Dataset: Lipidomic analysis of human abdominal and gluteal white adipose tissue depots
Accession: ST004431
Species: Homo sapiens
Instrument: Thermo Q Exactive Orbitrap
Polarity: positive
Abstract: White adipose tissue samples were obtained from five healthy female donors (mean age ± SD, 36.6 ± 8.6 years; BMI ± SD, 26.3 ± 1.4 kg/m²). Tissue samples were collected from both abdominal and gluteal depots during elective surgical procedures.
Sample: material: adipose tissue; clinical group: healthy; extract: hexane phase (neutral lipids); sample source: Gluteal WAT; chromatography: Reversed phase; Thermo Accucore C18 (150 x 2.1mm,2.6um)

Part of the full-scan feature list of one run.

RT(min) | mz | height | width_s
5.51 | 483.8433 | 9.8e4 | 91
5.51 | 375.3473 | 9.8e4 | 27
5.51 | 797.7432 | 8.4e4 | 327
5.51 | 907.7759 | 6.7e4 | 19
5.56 | 279.1596 | 1.4e6 | 59
5.56 | 422.3271 | 7.7e5 | 43
5.56 | 540.4272 | 6.7e5 | 11
5.56 | 572.4340 | 5.4e5 | 69
5.56 | 454.2935 | 5.3e5 | 24
5.56 | 948.7207 | 3.8e5 | 56
5.56 | 461.8660 | 2.9e5 | 61
5.56 | 450.3587 | 2.4e5 | 88
5.56 | 424.8979 | 1.9e5 | 709
5.56 | 261.1490 | 1.8e5 | 29
5.56 | 480.4270 | 1.8e5 | 64
5.56 | 845.6137 | 1.5e5 | 21
5.56 | 840.6570 | 1.5e5 | 21
5.56 | 481.2558 | 1.3e5 | 13
5.56 | 524.4532 | 1.1e5 | 106
5.56 | 480.3695 | 1.1e5 | 56
5.56 | 456.1413 | 7.8e4 | 62
5.56 | 398.2157 | 6.4e4 | 21
5.60 | 458.4210 | 4.8e5 | 13
5.60 | 904.6946 | 4.5e5 | 61
5.60 | 504.3895 | 1.7e5 | 194
5.60 | 550.9218 | 1.3e5 | 72
5.60 | 1081.8032 | 1.3e5 | 64
5.60 | 659.2885 | 1.0e5 | 160
5.60 | 507.3679 | 7.9e4 | 29
5.60 | 865.7696 | 7.0e4 | 43
5.65 | 554.4792 | 7.1e5 | 13
5.65 | 302.1449 | 9.4e4 | 62
5.65 | 477.0977 | 7.9e4 | 146
5.69 | 402.3583 | 1.4e6 | 11
5.69 | 527.9057 | 1.1e6 | 66
5.69 | 783.5756 | 1.0e6 | 11
5.69 | 505.8926 | 8.4e5 | 61
5.69 | 860.6682 | 6.4e5 | 53
5.69 | 288.9225 | 5.4e5 | 561
5.69 | 301.2378 | 4.7e5 | 8
5.69 | 430.3899 | 3.5e5 | 16
5.69 | 1036.7738 | 2.4e5 | 61
5.69 | 436.4001 | 1.9e5 | 27
5.69 | 652.5528 | 7.9e4 | 29
5.74 | 451.3192 | 5.6e5 | 13
5.74 | 993.7504 | 1.9e5 | 61
5.74 | 906.8458 | 8.6e4 | 56
5.78 | 550.3903 | 1.6e6 | 11
5.78 | 473.3013 | 2.7e5 | 11
5.78 | 544.4231 | 7.6e4 | 77
5.82 | 816.6419 | 5.3e5 | 56
5.82 | 461.3643 | 4.9e5 | 67
5.82 | 392.3739 | 2.9e5 | 16
5.82 | 824.6621 | 2.8e5 | 24
5.82 | 484.3811 | 2.6e5 | 59
5.82 | 478.1791 | 2.4e5 | 56
5.82 | 371.1017 | 1.3e5 | 70
5.87 | 772.6158 | 5.4e5 | 56
5.87 | 932.6262 | 4.7e5 | 13
5.87 | 829.6177 | 3.1e5 | 21
5.87 | 937.5814 | 2.9e5 | 11
5.87 | 298.3109 | 2.2e5 | 21
5.87 | 405.3010 | 1.0e5 | 51
5.87 | 493.1229 | 8.8e4 | 27
5.87 | 598.4451 | 7.9e4 | 64
5.87 | 558.4365 | 7.0e4 | 16
5.91 | 427.2830 | 1.0e5 | 35
5.91 | 852.6924 | 8.5e4 | 16
5.96 | 372.3274 | 1.1e6 | 8
5.96 | 728.5890 | 4.7e5 | 56
5.96 | 519.3596 | 9.8e4 | 46
6.00 | 338.3422 | 9.0e5 | 11
6.00 | 459.3031 | 8.9e5 | 64
6.00 | 386.3999 | 1.4e5 | 38
6.00 | 712.6093 | 8.8e4 | 285
6.00 | 281.2116 | 8.8e4 | 32
6.00 | 579.9292 | 7.7e4 | 13
6.00 | 308.2801 | 7.6e4 | 24
6.00 | 261.1117 | 6.6e4 | 24
6.05 | 476.3299 | 1.3e6 | 64
6.05 | 640.5365 | 4.1e5 | 56
6.05 | 684.5625 | 4.0e5 | 53
6.05 | 538.1458 | 1.5e5 | 19
6.05 | 490.3466 | 1.0e5 | 46
6.05 | 400.1824 | 9.0e4 | 277
6.05 | 270.2149 | 6.8e4 | 27
6.05 | 372.0665 | 6.3e4 | 30
6.05 | 766.6929 | 6.2e4 | 24
6.09 | 504.3612 | 1.2e6 | 59
6.09 | 702.2149 | 9.0e5 | 13
6.09 | 481.2851 | 4.7e5 | 56
6.09 | 364.3580 | 1.7e5 | 21
6.09 | 611.5458 | 8.0e4 | 19
6.09 | 377.3269 | 7.8e4 | 13
6.09 | 862.7505 | 6.6e4 | 21
6.14 | 497.2591 | 1.4e5 | 56
6.14 | 774.6222 | 5.9e4 | 24
6.18 | 457.2724 | 5.6e5 | 53
6.23 | 476.3543 | 3.6e5 | 11
6.23 | 454.4629 | 1.1e5 | 13
6.23 | 437.4363 | 8.4e4 | 16
6.23 | 907.7768 | 7.7e4 | 53
6.27 | 464.3747 | 1.5e6 | 48
6.27 | 376.3153 | 8.2e5 | 13
6.27 | 596.5107 | 3.9e5 | 53
6.27 | 354.3009 | 3.9e5 | 13
6.27 | 751.6218 | 3.7e5 | 24
6.27 | 363.2287 | 1.1e5 | 133
6.32 | 801.5541 | 4.9e5 | 11
6.32 | 552.3935 | 8.4e4 | 48
6.32 | 302.2332 | 6.8e4 | 37
6.36 | 565.4056 | 7.5e5 | 11
6.36 | 257.1000 | 1.0e5 | 183
6.36 | 257.1377 | 5.9e4 | 26
6.40 | 324.3267 | 1.4e5 | 51
6.40 | 656.5104 | 1.2e5 | 27
6.40 | 546.4375 | 9.9e4 | 59
6.40 | 293.1747 | 8.5e4 | 69
6.40 | 661.4671 | 8.2e4 | 16
6.40 | 407.3140 | 8.0e4 | 37
6.40 | 469.3936 | 6.7e4 | 40
6.45 | 552.4845 | 3.4e5 | 53
6.45 | 423.3267 | 3.2e5 | 11
6.45 | 266.1732 | 2.1e5 | 64
6.45 | 551.3941 | 1.1e5 | 16
6.45 | 334.8762 | 1.1e5 | 409
6.45 | 520.3355 | 8.3e4 | 42
6.45 | 322.2722 | 7.4e4 | 45
6.49 | 525.3115 | 1.4e6 | 11
6.49 | 450.3377 | 1.0e6 | 8
6.49 | 472.3194 | 5.9e5 | 8
6.49 | 881.7591 | 1.3e5 | 149
6.49 | 294.2410 | 1.0e5 | 128
6.49 | 411.1200 | 8.8e4 | 69
6.49 | 642.4720 | 7.1e4 | 88
6.49 | 376.2705 | 7.1e4 | 45
6.54 | 508.4583 | 3.4e5 | 56
6.54 | 453.8625 | 8.0e4 | 58
6.54 | 371.3273 | 7.4e4 | 64
6.58 | 554.4428 | 4.0e5 | 11
6.58 | 386.3999 | 1.3e5 | 21
6.58 | 504.8607 | 8.0e4 | 69
6.58 | 652.5532 | 6.7e4 | 67
6.62 | 503.4144 | 1.0e5 | 50
6.62 | 879.7461 | 8.6e4 | 34
6.62 | 882.7621 | 6.9e4 | 32
6.67 | 312.3266 | 1.7e6 | 18
6.67 | 447.3840 | 2.7e5 | 13
6.67 | 344.2437 | 7.3e4 | 37
6.67 | 511.3246 | 7.0e4 | 32
6.67 | 656.5827 | 6.9e4 | 69
6.67 | 443.8333 | 6.8e4 | 56
6.67 | 281.2117 | 6.6e4 | 37
6.67 | 371.2802 | 6.0e4 | 26
6.71 | 517.4305 | 9.3e5 | 40
6.71 | 365.2781 | 9.8e4 | 53
6.71 | 989.7649 | 9.2e4 | 11
6.71 | 683.3682 | 9.2e4 | 58
6.71 | 558.4371 | 6.6e4 | 13
6.71 | 458.3489 | 6.3e4 | 32
6.71 | 335.2202 | 5.9e4 | 19
6.76 | 502.4114 | 3.3e5 | 58
6.76 | 509.4618 | 1.1e5 | 50
6.76 | 301.9008 | 6.3e4 | 16
6.80 | 338.3423 | 1.2e6 | 11
6.80 | 478.3902 | 1.1e6 | 58
6.80 | 360.3245 | 2.4e5 | 11
6.80 | 971.7533 | 1.6e5 | 37
6.80 | 561.3388 | 1.1e5 | 32
6.80 | 966.7979 | 8.6e4 | 37
6.80 | 272.9450 | 7.8e4 | 40
6.80 | 372.1669 | 7.6e4 | 61
6.85 | 471.2883 | 3.4e5 | 35
6.85 | 460.3645 | 1.8e5 | 218
6.85 | 454.8661 | 7.2e4 | 40
6.89 | 509.3252 | 9.6e5 | 37
6.89 | 327.2534 | 8.8e5 | 45
6.89 | 426.3948 | 7.8e4 | 24
6.89 | 375.8448 | 7.4e4 | 261
6.93 | 552.1981 | 1.1e6 | 32
6.93 | 326.3424 | 3.3e5 | 58
6.93 | 371.1018 | 1.4e5 | 40
6.93 | 601.4411 | 7.9e4 | 11
6.93 | 560.4528 | 6.7e4 | 19
6.98 | 362.2262 | 6.2e5 | 524
6.98 | 464.4320 | 3.5e5 | 48
6.98 | 659.2886 | 1.4e5 | 61
6.98 | 358.1511 | 9.0e4 | 248
6.98 | 422.8824 | 8.0e4 | 61
6.98 | 518.3702 | 7.5e4 | 13
6.98 | 368.2206 | 6.5e4 | 29
6.98 | 391.8299 | 6.1e4 | 21
6.98 | 429.1232 | 6.0e4 | 24
6.98 | 270.2797 | 5.8e4 | 19
7.02 | 445.3326 | 1.9e5 | 29
7.02 | 467.3145 | 1.6e5 | 24
7.02 | 514.4105 | 1.1e5 | 442
7.02 | 972.7573 | 1.1e5 | 35
7.07 | 776.2339 | 8.7e5 | 13
7.07 | 710.4921 | 4.4e5 | 11
